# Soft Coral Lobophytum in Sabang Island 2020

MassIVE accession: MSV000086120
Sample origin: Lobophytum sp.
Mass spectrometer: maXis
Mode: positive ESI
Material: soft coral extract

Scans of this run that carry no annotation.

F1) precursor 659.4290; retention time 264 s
339.1835   9,
340.1873   2,
341.1996   100,
342.2031   21,
343.2130   8,
345.2314   29,
346.2345   4,
359.2101   2

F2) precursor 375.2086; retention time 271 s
105.0435   60,
107.0596   52,
119.0609   53,
121.0773   50,
131.0618   48,
133.0781   59,
143.0638   47,
145.0792   54,
149.0739   64,
159.0955   52,
161.0767   50,
171.0972   48,
177.0715   70,
373.2276   100

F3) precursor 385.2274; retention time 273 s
79.0242   17,
93.0419   18,
105.0435   20,
107.0593   70,
119.0609   20,
121.0766   18,
133.0779   26,
145.0788   23,
147.0944   17,
159.0960   33,
173.1131   19,
325.2038   100,
326.2065   16,
385.2272   29

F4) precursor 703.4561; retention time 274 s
325.2042   79,
326.2076   17,
339.1840   10,
341.1997   99,
342.2042   25,
343.2146   18,
357.1959   9,
369.1965   30,
370.2034   40,
371.2097   18,
385.2277   100,
386.2311   28,
387.2069   61,
388.2108   12

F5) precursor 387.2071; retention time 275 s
107.0595   6,
219.0827   7,
275.1129   9,
283.1544   11,
325.2024   6,
327.1835   34,
328.1870   6,
341.1997   100,
342.2034   18,
355.1789   7,
369.1959   9,
370.2027   9,
385.2266   4,
387.2065   9

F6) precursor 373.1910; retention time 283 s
105.0437   9,
107.0593   8,
119.0602   6,
121.0767   6,
131.0612   8,
133.0783   6,
145.0784   9,
147.0938   6,
149.0760   6,
157.0807   9,
159.0960   9,
177.0722   8,
371.2119   100,
373.1926   30

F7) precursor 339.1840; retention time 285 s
105.0418   3,
107.0588   3,
119.0618   3,
121.0766   3,
131.0624   3,
133.0781   3,
135.0574   2,
145.0782   2,
149.0739   3,
157.0802   2,
159.0617   2,
159.0950   3,
161.0741   3,
339.1843   100

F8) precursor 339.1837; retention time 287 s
95.0586   2,
105.0436   2,
119.0590   2,
131.0615   2,
133.0784   1,
135.0946   2,
144.0693   1,
145.0790   2,
147.0959   3,
149.0756   2,
157.0788   2,
159.0954   2,
161.1124   2,
339.1843   100

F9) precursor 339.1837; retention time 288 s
93.0386   1,
95.0561   1,
105.0420   1,
131.0686   1,
133.0784   1,
137.0736   1,
145.0770   1,
149.0759   1,
159.0968   1,
161.0757   1,
173.0772   1,
173.1176   1,
321.2286   1,
339.1838   100

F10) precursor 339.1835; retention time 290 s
79.0238   1,
81.0396   1,
91.0271   1,
105.0441   1,
119.0603   1,
121.0405   1,
131.0617   1,
133.0780   1,
134.0808   1,
149.0739   1,
159.0960   1,
185.1122   1,
337.2260   1,
339.1845   100

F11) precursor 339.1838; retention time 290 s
93.0427   2,
95.0573   2,
105.0432   2,
119.0599   2,
133.0770   1,
145.0805   2,
157.0806   2,
161.0780   2,
185.1147   1,
199.1304   1,
297.2072   2,
323.1870   2,
331.1847   2,
339.1836   100

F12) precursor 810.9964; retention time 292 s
299.1900   27,
317.2010   20,
337.1838   33,
373.1609   33,
494.2831   65,
494.7857   40,
495.2896   71,
495.7924   37,
496.2969   31,
503.2891   25,
652.3901   100,
652.8918   88,
653.3935   51,
671.3643   29

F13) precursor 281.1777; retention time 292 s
105.0428   62,
119.0607   45,
131.0626   49,
133.0779   43,
145.0791   42,
155.0649   50,
157.0809   48,
183.0982   53,
211.0948   41,
211.1307   41,
225.1104   49,
239.1284   56,
253.1798   44,
281.1783   100

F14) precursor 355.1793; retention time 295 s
105.0454   6,
107.0592   8,
117.0421   4,
119.0597   5,
145.0794   8,
147.0949   4,
161.0741   5,
171.0982   5,
187.1315   4,
325.2054   8,
337.1689   9,
353.1663   4,
353.1969   9,
355.1797   100

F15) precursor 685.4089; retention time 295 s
311.1868   2,
339.1835   4,
341.1989   8,
343.2153   2,
355.1792   5,
357.2318   5,
367.1784   2,
369.1958   100,
370.1989   24,
371.2109   34,
372.2137   5,
373.1917   4,
373.2244   2

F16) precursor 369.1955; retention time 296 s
107.0592   1,
121.0776   1,
131.0596   1,
133.0790   1,
145.0796   1,
147.0589   1,
149.0739   1,
157.0817   1,
159.0960   1,
161.0759   1,
169.0826   1,
309.1731   1,
341.1746   1,
369.1959   100

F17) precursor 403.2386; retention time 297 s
119.0620   4,
145.0785   4,
159.0961   4,
161.1122   3,
341.1994   15,
342.2015   4,
343.1786   4,
343.2135   6,
357.2314   20,
358.2354   4,
383.2079   3,
400.2114   4,
401.2218   41,
403.2381   100

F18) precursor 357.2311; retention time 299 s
107.0598   12,
121.0764   9,
131.0625   7,
133.0779   11,
145.0785   12,
147.0951   9,
157.0803   14,
159.0952   12,
171.0972   10,
185.1127   8,
197.1133   8,
325.2056   7,
355.1795   59,
357.2318   100

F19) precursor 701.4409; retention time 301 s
325.2046   5,
339.1842   34,
340.1875   8,
341.1984   4,
383.2120   3,
385.2280   100,
386.2316   24,
387.2344   4

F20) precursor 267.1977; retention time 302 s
143.0628   35,
145.0790   34,
155.0641   30,
157.0801   47,
159.0963   38,
169.0813   55,
171.0971   33,
183.0977   57,
185.1139   35,
197.1153   60,
199.1304   25,
211.1307   64,
225.1487   24,
267.1979   100

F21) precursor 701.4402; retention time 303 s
325.2043   8,
339.1839   48,
340.1873   11,
341.1940   3,
357.1943   3,
371.2115   12,
372.2147   2,
383.2120   22,
384.2155   5,
385.2278   100,
386.2312   24,
387.2072   14,
388.2105   3,
389.2589   2

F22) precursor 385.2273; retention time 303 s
95.0580   4,
107.0592   6,
119.0600   7,
121.0766   5,
131.0621   7,
133.0783   7,
147.0950   5,
157.0812   4,
159.0948   5,
173.1132   4,
325.2043   19,
341.1700   6,
383.2141   9,
385.2284   100

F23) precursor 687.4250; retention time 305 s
325.2044   7,
339.1837   9,
340.1869   2,
341.1987   3,
369.1959   17,
370.1988   3,
371.2119   100,
372.2151   22,
373.2214   5,
375.2424   2,
385.2278   11,
386.2316   3

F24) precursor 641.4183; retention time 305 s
325.2041   100,
326.2078   22,
327.2175   6,
339.1842   56,
340.1869   12,
341.1978   11,
357.1935   3

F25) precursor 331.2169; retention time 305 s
105.0433   61,
107.0594   56,
119.0613   100,
131.0618   54,
133.0782   69,
145.0793   97,
147.0947   60,
157.0801   78,
159.0957   77,
161.0751   59,
169.0807   55,
171.0967   65,
173.1128   52,
183.0986   70

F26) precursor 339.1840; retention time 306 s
93.0413   3,
95.0571   3,
105.0445   5,
107.0594   4,
119.0598   4,
121.0765   4,
131.0621   3,
133.0781   4,
145.0799   4,
157.0811   3,
159.0946   4,
161.0759   4,
337.1656   4,
339.1832   100

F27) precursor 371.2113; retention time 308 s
105.0425   3,
107.0592   2,
119.0604   3,
121.0771   2,
133.0762   2,
143.0632   3,
145.0788   3,
147.0958   2,
149.0740   2,
185.1136   2,
225.1485   2,
311.1871   4,
369.1957   44,
371.2110   100

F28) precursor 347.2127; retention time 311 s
93.0419   73,
105.0431   71,
107.0593   66,
119.0609   98,
121.0768   54,
131.0615   73,
133.0775   100,
145.0787   90,
147.0954   68,
149.0745   65,
157.0799   62,
159.0953   83,
161.0750   57,
177.0720   92

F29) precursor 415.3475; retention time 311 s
70.0344   23,
115.0613   100,
116.0452   40,
116.0644   6,
133.0748   12,
145.0794   6,
158.0605   8,
353.1995   8,
361.3137   11,
379.3236   14,
380.3102   7,
397.3352   7,
398.3216   10,
415.3480   6

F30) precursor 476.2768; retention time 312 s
136.0506   2,
150.0672   5,
218.1356   6,
219.1433   2,
284.1868   3,
352.2528   53,
353.2569   16,
401.2300   3,
412.2761   2,
416.2539   100,
417.2570   29,
418.2542   9,
476.2767   7

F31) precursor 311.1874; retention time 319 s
95.0582   19,
105.0434   17,
107.0611   21,
119.0609   13,
131.0621   15,
133.0770   16,
145.0776   15,
157.0821   18,
161.0739   14,
171.0981   17,
183.0955   11,
211.1334   13,
225.1497   25,
311.1878   100

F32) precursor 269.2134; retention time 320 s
105.0431   36,
119.0608   47,
131.0618   34,
133.0775   36,
143.0630   42,
145.0785   61,
157.0798   65,
159.0960   69,
171.0963   49,
173.1131   44,
185.1146   46,
199.1313   47,
213.1466   56,
269.2130   100

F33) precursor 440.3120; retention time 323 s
136.0494   14,
147.0958   4,
150.0672   7,
264.1805   20,
265.1845   5,
292.2110   4,
362.2986   4,
376.3107   98,
377.3139   25,
381.1952   18,
382.1976   4,
383.2113   12,
425.2895   5,
440.3116   100

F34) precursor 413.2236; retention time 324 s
107.0587   17,
119.0611   22,
133.0779   28,
145.0786   27,
159.0954   20,
161.1111   20,
183.0977   30,
197.1158   18,
211.1323   20,
225.1493   20,
253.1791   20,
271.1927   27,
353.1982   82,
413.2238   100

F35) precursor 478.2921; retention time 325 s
136.0504   4,
146.9866   8,
150.0671   4,
218.1351   13,
219.1406   4,
352.2523   4,
354.2689   79,
355.2714   19,
403.2456   26,
404.2506   18,
405.2542   4,
416.2530   6,
476.2762   3,
478.2926   100

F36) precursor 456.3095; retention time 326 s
81.0404   10,
95.0581   9,
109.0755   8,
121.0765   5,
123.0926   15,
137.1094   4,
168.0487   35,
196.1517   25,
208.1530   21,
250.2026   6,
264.2195   18,
276.2193   9,
332.2851   100,
333.2887   25

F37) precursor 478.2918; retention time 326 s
136.0508   8,
218.1359   18,
352.2531   25,
354.2680   80,
355.2699   23,
403.2451   18,
404.2505   11,
414.2922   25,
416.2538   36,
417.2551   11,
418.2690   66,
419.2721   22,
476.2745   15,
478.2915   100

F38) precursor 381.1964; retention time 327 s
107.0596   26,
119.0613   21,
133.0788   21,
143.0636   21,
145.0788   29,
147.0945   20,
157.0815   21,
159.0941   27,
161.0753   34,
321.1728   68,
323.1870   97,
339.1837   100,
340.1864   32,
381.1951   48

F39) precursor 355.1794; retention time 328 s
105.0445   7,
121.0776   9,
133.0777   10,
143.0616   9,
145.0781   12,
157.0802   8,
159.0949   6,
161.0759   11,
173.0356   6,
173.1130   6,
183.0984   7,
215.0495   7,
298.1422   9,
355.1792   100

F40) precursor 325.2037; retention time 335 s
95.0579   3,
105.0428   5,
107.0587   3,
119.0610   4,
133.0773   3,
140.9993   4,
145.0787   3,
159.0966   3,
171.0737   5,
180.0800   11,
181.0813   3,
189.0852   8,
323.1885   3,
325.2039   100

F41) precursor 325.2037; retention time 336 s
93.0419   6,
105.0433   6,
119.0603   5,
121.0769   6,
131.0626   5,
145.0793   7,
159.0126   6,
171.0722   7,
180.0795   21,
181.0832   5,
189.0855   15,
322.6966   6,
323.1887   10,
325.2032   100

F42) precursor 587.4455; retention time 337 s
107.0594   62,
119.0609   55,
121.0766   68,
133.0777   61,
135.0936   55,
145.0790   63,
147.0949   71,
149.1107   52,
159.0597   51,
159.0959   87,
161.1115   66,
173.1129   62,
283.1936   56,
285.2095   100

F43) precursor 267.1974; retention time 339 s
105.0433   20,
145.0788   23,
155.0634   19,
157.0802   28,
159.0961   29,
169.0809   44,
171.0972   24,
183.0974   39,
185.1138   20,
197.1153   46,
199.1302   18,
211.1319   41,
225.1481   22,
267.1979   100

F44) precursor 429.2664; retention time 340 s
111.0187   2,
133.0778   2,
159.0952   2,
272.1129   5,
283.2301   2,
290.1611   23,
291.1635   3,
307.1930   4,
367.2160   36,
368.2195   8,
369.2259   2,
397.2397   3,
427.2417   2,
429.2667   100

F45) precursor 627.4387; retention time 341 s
184.0544   7,
322.1948   5,
322.6980   2,
323.1895   6,
325.2040   100,
326.2073   23,
327.2183   13,
359.1809   3,
624.0373   5

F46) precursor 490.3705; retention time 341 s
86.0673   2,
104.0805   71,
105.0840   4,
132.0784   21,
133.0810   2,
490.3702   100

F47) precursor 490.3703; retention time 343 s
104.0804   65,
105.0837   3,
109.0748   2,
123.0928   2,
132.0784   24,
239.2215   8,
257.2349   2,
313.2633   20,
314.2659   2,
359.1827   2,
427.2408   2,
432.2485   33,
433.2529   6,
490.3706   100

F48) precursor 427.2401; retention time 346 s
107.0592   6,
121.0776   7,
133.0775   8,
145.0790   7,
147.0948   8,
159.0968   12,
161.1116   7,
173.1124   8,
307.1926   51,
308.1973   11,
367.2167   100,
368.2199   22,
369.2281   7,
427.2393   27

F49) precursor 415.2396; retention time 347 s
105.0445   16,
119.0595   19,
133.0770   15,
145.0774   13,
147.0952   15,
159.0955   15,
173.0755   14,
173.1114   16,
187.1305   12,
353.1990   32,
355.2161   48,
356.2202   16,
413.2221   25,
415.2383   100

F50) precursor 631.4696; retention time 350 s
325.2038   14,
326.2076   3,
327.2198   100,
328.2232   22,
329.2344   17,
330.2391   3

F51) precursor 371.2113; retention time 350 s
105.0433   7,
119.0601   8,
121.0766   7,
124.9965   25,
135.0935   8,
145.0788   10,
157.0795   9,
159.0966   8,
161.1120   7,
181.0857   7,
329.2359   25,
343.1866   8,
369.1962   100,
371.2113   70

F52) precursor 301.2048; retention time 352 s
105.0435   91,
107.0592   79,
109.0390   52,
119.0609   81,
121.0765   66,
131.0620   63,
133.0774   77,
145.0797   89,
147.0948   57,
149.0740   60,
159.0962   63,
161.0750   53,
163.0912   100,
175.0918   80

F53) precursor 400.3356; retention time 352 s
84.9994   100,
86.0030   5,
93.0424   3,
105.0423   3,
107.0589   5,
133.0785   3,
144.0798   13,
145.0811   4,
159.0968   3,
239.2220   4,
341.2598   14,
342.2639   4,
398.2623   3,
400.3351   59

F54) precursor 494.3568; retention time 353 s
81.0403   8,
86.0672   24,
95.0577   6,
104.0804   78,
124.9750   45,
173.1117   7,
181.0065   24,
184.0547   100,
185.0564   7,
240.0835   32,
332.2800   11,
350.3375   11,
432.2449   8,
494.3568   75

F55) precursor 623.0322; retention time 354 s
323.1884   9,
325.2041   11,
331.9445   9,
351.9508   7,
393.9631   16,
413.9709   11,
415.9687   10,
455.9851   16,
475.9903   22,
477.9856   34,
540.0038   85,
541.0089   8,
558.0141   26,
623.0324   100

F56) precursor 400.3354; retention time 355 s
84.9998   100,
95.0572   22,
105.0429   18,
119.0623   21,
121.0770   16,
133.0771   17,
143.0616   16,
144.0806   15,
145.0788   14,
173.1123   17,
197.1136   18,
339.2229   14,
341.2598   27,
400.3347   90

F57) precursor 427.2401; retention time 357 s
107.0595   15,
131.0623   16,
145.0789   23,
147.0954   17,
157.0800   15,
159.0956   16,
169.0816   15,
171.0974   18,
183.0993   14,
211.1320   16,
367.2163   100,
368.2196   23,
369.2306   48,
427.2388   26

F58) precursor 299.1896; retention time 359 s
93.0417   73,
105.0431   85,
107.0593   84,
119.0608   99,
121.0766   64,
133.0776   66,
143.0628   55,
145.0789   100,
149.0741   78,
157.0800   80,
159.0965   60,
161.0754   65,
163.0910   55,
175.0918   59

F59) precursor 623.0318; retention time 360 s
289.9307   5,
325.2048   5,
331.9440   8,
351.9504   5,
393.9634   16,
413.9710   11,
415.9670   9,
455.9838   14,
475.9900   17,
477.9870   31,
540.0031   80,
541.0073   9,
558.0145   26,
623.0319   100

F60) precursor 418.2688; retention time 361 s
136.0505   2,
150.0675   6,
171.0130   2,
198.0383   2,
212.0547   1,
218.1356   18,
219.1414   6,
286.2026   3,
354.2681   41,
355.2715   10,
356.2758   1,
403.2446   5,
404.2491   1,
418.2689   100

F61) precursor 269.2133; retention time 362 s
105.0433   56,
119.0597   63,
131.0612   37,
133.0789   43,
145.0788   90,
147.0942   43,
157.0808   65,
159.0960   100,
171.0977   67,
173.1125   52,
185.1143   51,
199.1300   46,
213.1480   57,
269.2126   76

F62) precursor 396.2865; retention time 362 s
81.0403   9,
95.0577   13,
108.0215   49,
109.0752   12,
121.0769   7,
123.0924   21,
135.0938   6,
196.1515   22,
208.1527   22,
250.2026   7,
264.2187   18,
276.2191   8,
332.2850   100,
333.2893   21

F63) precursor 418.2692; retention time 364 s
133.0784   2,
136.0504   2,
150.0670   8,
171.0114   2,
218.1353   26,
219.1427   7,
286.2018   5,
354.2683   47,
355.2703   9,
357.1657   3,
371.1769   2,
389.1906   3,
403.2435   3,
418.2689   100

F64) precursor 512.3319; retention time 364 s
75.0132   19,
85.0720   19,
88.0107   57,
98.9569   100,
106.0233   34,
154.9889   85,
173.0011   42,
185.9978   19,
210.0358   16,
306.3053   21,
324.3153   16,
327.3172   44,
402.2548   62,
425.2967   37

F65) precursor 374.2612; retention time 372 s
93.0420   22,
107.0592   38,
119.0603   25,
133.0778   31,
145.0791   27,
147.0951   24,
159.0960   38,
171.0971   26,
173.1131   25,
199.1304   23,
227.1635   52,
255.1965   27,
332.2486   68,
374.2608   100

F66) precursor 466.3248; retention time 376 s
154.9891   6,
294.3043   100,
295.3075   25,
296.3104   2,
312.3156   25,
313.3193   6,
392.2849   7,
448.3138   6,
466.3251   9

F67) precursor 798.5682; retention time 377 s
142.0034   2,
154.9891   7,
184.0548   5,
198.0360   2,
294.3044   53,
295.3071   11,
312.3156   27,
313.3195   6,
392.2867   8,
448.3141   21,
449.3176   6,
466.3251   100,
467.3283   27,
468.3337   5

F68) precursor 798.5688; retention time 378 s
104.0805   21,
154.9903   9,
184.0542   76,
294.3050   66,
295.3067   11,
312.3151   30,
313.3180   8,
355.2164   12,
392.2847   13,
448.3141   17,
466.3240   100,
467.3285   36,
510.3882   10,
532.3708   10

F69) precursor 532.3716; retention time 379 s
86.0675   4,
104.0804   21,
146.9599   6,
473.2968   100,
474.3002   27,
475.3032   4,
532.3724   14

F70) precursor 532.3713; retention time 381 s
86.0677   3,
104.0805   20,
146.9597   7,
473.2964   100,
474.2993   25,
475.3018   4,
532.3737   13

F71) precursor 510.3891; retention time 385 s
86.0674   11,
104.0804   100,
105.0834   7,
124.9755   21,
166.0431   4,
184.0546   77,
185.0573   4,
508.3741   5,
510.3889   62

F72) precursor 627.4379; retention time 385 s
323.1883   43,
324.1918   37,
325.2037   100,
326.2072   20,
327.2189   16,
328.2226   3,
341.1996   9,
342.2029   8,
343.2125   4

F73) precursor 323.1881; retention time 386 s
93.0406   2,
105.0438   2,
109.0753   2,
119.0615   2,
131.0632   2,
133.0769   3,
135.0943   2,
145.0801   3,
147.0952   2,
149.0768   2,
157.0800   2,
159.0967   2,
189.0820   2,
323.1881   100

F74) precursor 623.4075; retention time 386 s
323.1888   100,
324.1920   23,
325.2027   12,
341.1999   21,
342.2032   5

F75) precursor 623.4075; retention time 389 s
323.1886   100,
324.1922   21,
325.2036   65,
326.2071   11,
327.2193   6,
341.1995   21,
393.9633   7,
413.9693   5,
415.9663   6,
455.9836   6,
475.9896   7,
477.9867   14,
540.0046   40,
558.0151   13

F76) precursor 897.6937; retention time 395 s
75.0137   5,
85.0722   2,
93.0268   23,
133.0264   3,
299.2830   5,
317.2950   100,
318.2983   21,
319.3011   3,
391.2755   2,
395.3089   5

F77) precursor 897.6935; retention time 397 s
75.0140   3,
93.0271   25,
184.0545   3,
299.2841   6,
317.2947   100,
318.2988   21,
391.2748   27,
392.2782   7,
395.3112   5,
428.3690   4,
450.3499   16,
451.3544   6,
471.3261   14,
472.3264   3

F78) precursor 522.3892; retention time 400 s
86.0678   16,
104.0804   73,
105.0829   5,
124.9755   33,
166.0422   7,
181.0072   27,
182.0105   2,
184.0547   90,
185.0582   6,
224.0890   2,
240.0847   31,
241.0879   3,
483.3415   5,
522.3892   100

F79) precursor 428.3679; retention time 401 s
84.9995   97,
86.0029   5,
95.0583   3,
109.0752   2,
144.0793   13,
267.2546   5,
369.2922   19,
370.2968   4,
428.3675   100

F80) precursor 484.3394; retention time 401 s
136.0502   5,
146.9864   13,
150.0669   3,
178.1020   1,
206.1348   2,
248.1843   1,
338.3315   2,
360.3156   33,
361.3183   8,
409.2919   16,
410.2967   12,
411.3002   3,
440.2805   2,
484.3392   100

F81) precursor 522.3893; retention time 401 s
86.0675   17,
104.0804   63,
105.0846   6,
124.9755   29,
166.0425   6,
181.0070   27,
184.0547   95,
185.0580   5,
224.0886   4,
240.0846   29,
241.0869   4,
483.3429   2,
519.2589   3,
522.3887   100

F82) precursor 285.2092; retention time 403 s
105.0428   76,
107.0591   65,
119.0604   100,
121.0767   49,
131.0617   52,
133.0773   87,
143.0627   57,
145.0787   72,
147.0947   46,
157.0802   68,
159.0958   79,
161.0747   58,
171.0963   44,
173.1128   44

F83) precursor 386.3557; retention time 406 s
84.0516   6,
98.0690   8,
294.3046   28,
295.3073   7,
308.3203   25,
309.3228   5,
340.3484   100,
341.3515   23,
342.3563   3,
386.3544   3

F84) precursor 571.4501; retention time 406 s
95.0576   47,
107.0596   63,
109.0752   48,
119.0614   45,
121.0766   64,
133.0771   46,
135.0933   48,
147.0944   100,
149.1108   55,
159.0967   49,
161.1116   56,
163.1271   53,
201.1457   54,
215.1630   54

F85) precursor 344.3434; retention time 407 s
105.0437   30,
107.0594   30,
119.0610   31,
131.0616   28,
145.0788   30,
149.0744   100,
159.0596   38,
159.0954   35,
161.0757   54,
175.0918   36,
215.1263   29,
283.1936   37,
300.2201   41,
342.2322   36

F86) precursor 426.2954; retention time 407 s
84.9994   4,
138.0297   6,
139.0369   4,
152.0473   2,
166.0634   2,
208.1132   2,
222.1307   2,
278.1995   1,
346.2996   5,
362.2946   19,
363.2972   5,
369.2929   1,
411.2714   3,
426.2951   100

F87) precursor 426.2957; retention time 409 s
84.9989   20,
98.9556   4,
138.0293   7,
139.0372   6,
144.0797   6,
152.0486   3,
159.0956   3,
346.3013   5,
362.2945   18,
363.2993   5,
369.2940   5,
385.1594   3,
411.2717   4,
426.2957   100

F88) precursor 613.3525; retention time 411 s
121.0767   36,
133.0778   23,
145.0780   38,
149.0743   45,
157.0793   27,
159.0969   37,
171.0945   22,
173.1134   29,
199.1302   23,
211.1308   31,
311.2267   26,
323.1882   100,
325.2028   35,
553.3279   32

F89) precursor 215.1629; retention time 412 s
105.0436   36,
117.0442   21,
119.0599   35,
129.0457   34,
131.0624   73,
143.0635   32,
144.0702   30,
145.0788   100,
157.0808   28,
159.0960   90,
171.0979   22,
173.1124   40,
185.1133   27,
215.1634   36

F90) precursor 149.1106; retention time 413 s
77.0074   33,
79.0237   17,
91.0266   100,
92.0289   16,
93.0423   38,
103.0274   13,
105.0445   53,
107.0583   13,
115.0279   19,
117.0442   20,
118.0479   12,
119.0591   31,
132.0685   16,
149.1114   13

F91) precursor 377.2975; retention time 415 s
109.0385   4,
123.0558   9,
179.1239   100,
180.1272   12,
193.1403   3,
359.2851   3,
377.2971   28
